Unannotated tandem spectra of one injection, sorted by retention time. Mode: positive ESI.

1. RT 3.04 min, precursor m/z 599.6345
high (> 25 %): [112.049,136.062,152.056,216.090]
mid (5–25 %): [110.035,127.053,145.055,147.076,161.057,162.061,192.081,204.087,209.105,225.062,230.106,232.082,258.102,261.141,263.818,266.079,313.123,332.075,401.175,403.097,412.032,412.211,413.040,493.077,494.073,512.051,512.204,513.744,521.986,525.767,526.266,596.299]

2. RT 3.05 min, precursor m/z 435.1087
high (> 25 %): [136.061]
mid (5–25 %): [112.051,113.071,131.080,137.050,142.095,152.057,156.077,159.079,168.117,170.046,185.170,187.101,210.028,213.123,215.139,216.088,230.109,247.147,261.183,306.833,320.155,329.182,333.085,337.201,344.071,353.690,433.182]
low (≤ 5 %): [137.057,148.085,153.059,201.068,209.105,231.121,259.080,286.126]

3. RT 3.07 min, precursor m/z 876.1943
high (> 25 %): [112.048,136.061,152.056,305.050]
mid (5–25 %): [68.040,126.058,138.067,161.054,169.095,187.074,205.088,207.070,208.079,211.150,216.084,232.079,277.050,323.052,385.074,386.080,386.144,387.070,399.159,402.055,457.287,508.149,514.126,526.232,618.076,625.685,627.108,628.099,629.690,636.151,743.000,860.859]

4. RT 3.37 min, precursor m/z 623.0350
high (> 25 %): [136.058,204.078,216.081,232.137,262.080,393.968,439.233,477.987,479.999,505.754,623.031]
mid (5–25 %): [102.054,112.052,144.073,158.913,175.035,207.074,225.963,252.132,316.021,321.123,341.246,362.144,364.186,382.107,395.975,420.005,434.104,447.241,476.864,484.106,487.181,505.039,507.266,514.207,522.953]

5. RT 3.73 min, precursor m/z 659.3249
high (> 25 %): [231.096,232.099,298.139,316.151,344.177,383.228,401.240,412.227]
mid (5–25 %): [168.069,173.088,197.130,204.086,211.139,227.171,230.077,230.111,270.145,286.140,288.150,300.142,317.181,329.123,345.184,346.189,350.069,358.966,384.226,388.221,402.246,411.231,429.235,452.254,455.227,522.944,576.202,659.328]

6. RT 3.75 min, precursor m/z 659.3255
high (> 25 %): [231.095,298.139,316.149,401.238,411.218,429.227]
mid (5–25 %): [143.117,152.057,157.064,171.076,198.127,215.109,216.101,227.171,233.088,248.098,253.140,258.120,270.141,298.194,299.148,300.169,325.179,343.166,344.178,358.175,383.223,413.213,425.195,428.247,430.245,508.274,511.160,519.101,528.206,659.319]

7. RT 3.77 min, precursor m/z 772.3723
high (> 25 %): [358.195,772.370]
mid (5–25 %): [112.050,126.058,127.091,133.106,138.060,152.052,156.084,173.095,186.073,189.089,199.184,204.085,210.120,211.140,216.145,244.091,262.151,355.206,359.186,361.192,365.101,381.152,409.246,415.183,450.181,487.242,512.228,513.235,514.252,535.240,625.313,651.302,678.676,736.360]

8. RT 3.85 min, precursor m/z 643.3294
high (> 25 %): [229.153,286.139,387.178]
mid (5–25 %): [101.079,126.059,129.107,132.100,136.072,138.055,147.076,155.095,186.075,211.020,216.101,217.131,227.101,230.153,244.128,245.079,247.128,259.098,278.173,302.096,315.071,344.187,355.123,394.983,399.202,414.199,416.176,441.170,457.272,507.243,526.911,557.333,604.158]

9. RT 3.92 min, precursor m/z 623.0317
high (> 25 %): [126.055,161.058,167.087,187.101,203.102,227.106,266.072,272.158,274.096,301.155,311.152,324.151,332.069,341.195,375.113,395.145,406.187,409.286,412.058,430.979,438.160,447.329,451.802,473.955,474.496,497.800,499.105,503.837,505.110,508.121,515.244,517.187,558.037,597.142,601.141,623.031]

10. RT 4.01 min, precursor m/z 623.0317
high (> 25 %): [120.088,129.105,162.053,171.076,185.949,204.971,230.106,232.125,247.062,254.222,263.162,264.021,280.132,325.193,330.170,359.173,390.665,401.222,405.210,413.976,425.220,427.194,428.263,436.194,462.846,468.027,477.993,497.153,497.286,502.820,557.445,558.012,572.937,576.846,605.028,623.035]

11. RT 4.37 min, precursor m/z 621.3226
high (> 25 %): [110.076,116.071,118.082,120.083,129.100,133.104,136.073,155.010,176.047,205.113,215.141,227.118,246.179,264.192,286.137,302.208,307.069,320.121,321.125,327.125,350.683,353.940,376.142,387.187,388.244,400.227,405.210,419.284,433.197,438.123,472.198,505.030,510.553,540.003,558.006,621.326]

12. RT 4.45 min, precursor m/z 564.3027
high (> 25 %): [120.080,129.101,143.117,171.109,240.134,263.103,286.138,292.126,320.121,387.202,405.211,433.199]
mid (5–25 %): [119.084,132.101,136.062,173.081,176.067,210.115,217.100,229.097,235.102,245.183,268.126,275.099,279.112,296.865,301.104,302.112,321.123,322.130,333.161,339.167,349.946,388.210,406.218,564.301]

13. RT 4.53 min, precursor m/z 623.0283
high (> 25 %): [102.056,112.056,120.082,129.102,136.077,145.093,176.073,183.168,226.154,257.093,265.100,265.246,274.090,286.133,312.159,312.201,334.159,337.095,342.253,343.166,345.180,352.147,425.035,425.257,441.065,448.053,450.058,483.358,494.926,504.007,505.034,508.991,540.001,547.311,569.896,623.035]

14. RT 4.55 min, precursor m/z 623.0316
high (> 25 %): [112.050,129.102,159.151,169.023,205.184,215.138,223.139,227.169,251.028,263.185,286.137,287.207,295.883,297.074,300.204,302.143,304.109,342.121,375.079,413.265,431.998,433.893,437.046,437.208,458.026,477.971,478.954,496.072,520.293,526.172,548.996,588.227,602.029,604.260,620.266,623.034]

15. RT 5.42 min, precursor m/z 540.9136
high (> 25 %): [352.948,353.943,354.944,379.034,381.030,540.912]
mid (5–25 %): [106.073,147.076,153.000,177.161,191.048,200.953,202.954,210.068,226.062,257.029,262.121,281.164,301.104,302.167,321.179,330.014,355.948,356.941,364.011,367.067,380.033,382.026,382.946,412.290,420.001,430.318,432.494,443.992,446.915,505.351]

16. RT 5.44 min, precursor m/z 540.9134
high (> 25 %): [153.001,352.946,354.944,379.032,380.034,381.029,540.913]
mid (5–25 %): [200.953,202.951,210.065,274.028,351.152,353.948,355.947,356.015,356.937,381.071,382.035,442.925,446.924,459.944,460.932,538.919]
low (≤ 5 %): [154.003,154.999,159.114,183.068,228.036,242.050,316.052,345.191,381.158,438.114,444.932,445.927,481.145]

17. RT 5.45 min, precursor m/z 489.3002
high (> 25 %): [489.300]
mid (5–25 %): [95.050,119.087,135.082,137.068,137.101,139.138,161.136,163.072,173.128,176.076,179.146,219.098,233.162,242.060,245.147,256.959,275.213,291.081,293.920,303.215,329.188,334.999,356.247,357.230,395.283,396.264,410.328,412.316,413.260,414.273,415.211,432.978,440.965,470.287,471.282]

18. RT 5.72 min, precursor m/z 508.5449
high (> 25 %): [508.547]
mid (5–25 %): [120.987,131.089,134.092,168.976,183.030,191.207,191.994,195.103,196.976,205.087,213.976,216.856,238.157,239.161,251.236,266.926,283.098,284.199,311.032,315.074,317.138,325.270,332.928,342.113,355.887,365.184,380.135,386.049,392.895,420.934,446.186,450.927,455.336,466.136,490.882]

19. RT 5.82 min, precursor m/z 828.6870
high (> 25 %): [184.073]
mid (5–25 %): [104.107,132.103,140.068,141.110,142.026,185.073,217.066,229.160,253.161,262.891,264.267,265.210,282.277,321.244,356.341,384.379,385.380,416.220,417.219,419.251,437.188,444.344,496.900,539.969,560.999,575.080,578.508,593.431,616.750,630.619,650.645,665.102,739.485,803.096,810.676]

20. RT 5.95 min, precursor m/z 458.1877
high (> 25 %): [319.193,320.196,337.203,338.207]
mid (5–25 %): [105.066,111.115,124.121,130.062,133.069,135.081,136.922,159.093,162.063,184.065,228.042,235.096,239.091,253.022,256.000,261.160,271.217,282.035,285.145,288.296,291.230,295.155,298.721,317.176,321.196,337.240,339.206,345.213,355.214,355.265,358.171,379.151]

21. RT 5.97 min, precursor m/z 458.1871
high (> 25 %): [319.192,337.204]
mid (5–25 %): [133.081,155.013,174.977,185.075,275.002,295.189,301.203,303.214,303.223,320.193,321.232,336.204,338.154,338.205,339.206,355.210,373.127]
low (≤ 5 %): [119.045,123.115,135.079,136.065,213.020,231.075,244.892,247.203,297.033,305.222,310.163,321.195,322.184,328.874,352.128,357.261,410.159]

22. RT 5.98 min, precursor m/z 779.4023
high (> 25 %): [303.227,304.230]
mid (5–25 %): [97.099,110.107,151.105,170.074,184.073,189.167,205.087,236.097,256.089,282.252,286.069,299.275,305.215,348.311,352.740,363.211,366.230,368.249,417.164,419.194,421.183,432.254,437.228,453.194,455.192,457.251,497.050,508.542,540.597,555.194,572.556,601.476,652.281,694.004]

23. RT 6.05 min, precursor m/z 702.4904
high (> 25 %): [184.072,288.288,289.288]
mid (5–25 %): [103.125,129.098,135.081,185.075,193.081,221.154,244.273,263.136,268.257,271.273,286.092,286.325,291.091,294.274,307.013,311.260,319.201,322.306,339.286,355.224,383.230,389.157,415.219,432.878,434.091,437.190,455.896,465.994,553.270,569.311,579.990,584.418,651.291]

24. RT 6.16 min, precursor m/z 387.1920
high (> 25 %): [175.015,331.132]
mid (5–25 %): [98.987,101.061,107.087,119.088,126.009,129.089,130.071,130.155,150.105,152.057,164.918,178.097,187.111,189.047,193.020,201.104,204.035,213.967,227.043,228.052,229.079,231.078,250.250,255.933,265.142,268.253,284.857,296.030,306.161,307.181,325.322,334.326,341.000,385.280]

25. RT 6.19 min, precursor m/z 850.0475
high (> 25 %): [437.193]
mid (5–25 %): [184.073,415.207,416.209,438.196,439.194,453.290,542.147,714.402,808.002]
low (≤ 5 %): [97.103,119.086,172.102,175.033,204.090,263.136,264.266,282.146,312.317,326.722,343.203,370.124,417.207,440.189,457.222,476.742,487.997,503.150,577.509,686.805,709.268,795.234,808.067,809.002,812.832,813.183]

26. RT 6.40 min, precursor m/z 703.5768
high (> 25 %): [184.072]
mid (5–25 %): [104.103,111.972,124.997,133.078,164.915,170.149,184.116,185.071,186.093,247.215,288.279,317.325,337.098,358.141,359.029,374.135,387.147,399.154,406.335,415.369,427.263,439.180,563.318,570.204,579.979,593.091,603.111,606.544,607.548,622.044,662.336,663.263,681.386,699.207,701.490]

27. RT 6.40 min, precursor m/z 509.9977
high (> 25 %): [103.061,156.119,177.108,184.070,184.108,193.125,199.110,204.129,206.062,212.208,228.982,261.047,269.217,301.141,303.194,310.100,325.268,327.200,334.770,357.193,366.328,367.364,373.156,373.229,393.175,430.314,450.391,451.172,461.371,495.191,502.432,507.323,508.331,508.381]
mid (5–25 %): [229.151,326.266]

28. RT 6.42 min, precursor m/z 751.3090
high (> 25 %): [337.102,437.193]
mid (5–25 %): [104.109,184.073,204.078,338.106,341.169,341.294,361.210,407.169,432.965,438.200,439.194,462.179,642.191,649.131,682.160,734.525]
low (≤ 5 %): [185.075,186.078,205.107,287.237,324.251,347.069,361.275,363.276,392.281,423.209,437.256,441.930,480.251,512.063,521.417,534.177,592.240,632.300]

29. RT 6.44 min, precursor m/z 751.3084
high (> 25 %): [337.104,437.193,438.195]
mid (5–25 %): [186.073,335.112,336.354,337.174,338.104,436.185,439.194,440.239,560.749,606.546,639.242]
low (≤ 5 %): [175.098,184.075,203.176,257.025,264.266,335.217,336.241,337.215,338.201,340.098,340.211,352.195,363.291,366.139,399.162,450.226,486.334,504.506,540.995,562.440,564.262,577.423]

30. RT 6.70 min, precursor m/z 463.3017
high (> 25 %): [463.303]
mid (5–25 %): [105.113,111.042,118.917,144.938,184.067,197.791,213.093,237.100,241.219,247.159,251.141,253.158,261.066,265.097,269.109,275.161,281.258,284.028,293.187,295.155,321.251,328.312,332.953,340.288,341.301,344.216,346.236,352.039,365.131,401.163,403.211,419.167,423.250,429.374,444.369]

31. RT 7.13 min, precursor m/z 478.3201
high (> 25 %): [341.301,478.319]
mid (5–25 %): [103.057,110.105,121.062,122.002,123.115,125.135,128.153,133.062,141.136,149.015,155.065,159.111,163.009,176.152,184.071,192.956,201.160,224.129,235.087,242.279,251.141,264.275,265.268,308.223,309.093,331.735,337.265,339.290,362.268,372.342,433.246,437.265,439.167,450.504]

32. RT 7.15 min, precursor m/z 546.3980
high (> 25 %): [133.086,146.978,165.090,184.072,291.229,487.282]
mid (5–25 %): [104.108,107.087,113.060,121.064,129.053,152.992,177.110,189.041,223.127,247.205,248.206,264.270,276.243,290.081,290.297,292.238,293.220,309.226,319.191,319.221,335.166,336.299,359.206,371.176,399.301,416.212,426.310,449.202,453.277,489.304]

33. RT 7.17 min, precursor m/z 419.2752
high (> 25 %): [184.073,419.274]
mid (5–25 %): [118.084,118.919,129.091,134.099,136.072,142.059,148.080,149.020,149.049,151.115,155.072,160.113,189.153,191.144,213.162,227.196,232.979,237.161,253.111,270.317,293.140,302.273,304.084,314.212,321.212,330.314,332.156,339.246,346.240,352.180,369.436,384.208,385.198,417.271]

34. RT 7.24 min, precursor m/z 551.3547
high (> 25 %): [270.314,551.354]
mid (5–25 %): [94.079,104.106,110.101,123.119,134.089,149.021,151.034,159.962,184.070,200.102,247.203,248.198,260.168,271.317,275.153,277.216,279.051,292.228,298.246,301.148,309.142,337.978,350.246,359.191,380.771,381.213,395.480,402.114,415.369,465.261,494.142,497.201,509.322,512.323]

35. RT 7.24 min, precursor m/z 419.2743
high (> 25 %): [419.275]
mid (5–25 %): [95.084,99.028,111.044,121.061,124.088,125.004,129.094,130.095,133.067,135.116,142.118,149.057,152.085,155.065,178.997,181.027,181.959,184.073,198.968,210.151,225.109,242.187,264.271,280.235,280.991,292.126,294.137,296.194,297.066,297.276,319.191,321.240,326.301,360.334,404.313]

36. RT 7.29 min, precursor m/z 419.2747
high (> 25 %): [419.274]
mid (5–25 %): [104.076,104.107,110.038,111.044,127.036,129.095,130.094,142.057,142.934,155.066,171.146,175.151,184.070,185.077,194.858,199.096,218.986,246.871,258.282,261.153,264.288,279.078,285.110,293.134,293.224,295.195,299.253,307.219,309.114,313.215,315.147,332.232,333.163,339.215,341.312]

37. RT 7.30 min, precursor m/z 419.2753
high (> 25 %): [419.277]
mid (5–25 %): [97.078,111.113,121.068,129.089,151.075,158.062,159.001,162.945,178.107,184.072,199.091,200.107,264.268,293.128,294.158,327.189,416.739]
low (≤ 5 %): [95.086,109.077,118.086,125.000,142.066,149.078,164.066,165.086,200.994,263.026,265.009,295.202,301.141,313.192,332.214,339.225,349.191,357.227]

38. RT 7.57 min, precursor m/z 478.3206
high (> 25 %): [184.072,261.154,478.318]
mid (5–25 %): [121.062,135.118,141.070,148.032,203.176,210.084,231.954,233.073,240.026,264.261,265.161,268.314,288.690,290.236,296.286,305.194,309.334,321.237,323.241,335.140,338.149,343.032,345.208,361.209,368.267,375.374,406.417,408.401,421.260,434.259,462.238,476.233,476.454]

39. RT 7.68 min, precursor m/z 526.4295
high (> 25 %): [133.086,177.112,184.071,327.194]
mid (5–25 %): [89.064,105.107,117.088,122.103,134.090,139.115,150.102,156.022,201.163,222.130,247.234,252.137,254.280,264.267,270.315,278.016,280.128,282.302,286.307,287.317,301.148,303.214,313.146,319.198,320.193,329.216,339.223,351.248,355.228,395.207,425.428,524.444]

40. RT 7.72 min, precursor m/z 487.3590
high (> 25 %): [487.357]
mid (5–25 %): [104.105,120.965,123.115,127.928,133.097,134.915,140.139,141.160,147.059,165.084,166.130,175.124,184.074,199.018,203.178,207.102,211.066,227.139,234.959,247.099,249.166,255.218,270.315,300.207,303.242,313.273,317.240,326.305,332.228,362.370,363.109,369.271,393.187,395.203,478.318]

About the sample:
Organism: Homo sapiens
Instrument: maXis
Dose: pH 6.5
Treatment: culture in medium at set pH
Clinical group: cystic fibrosis
Material: cystic fibrosis sputum
Project: WinCF pH Experiment Dec 2015
Keywords: Cystic Fibrosis
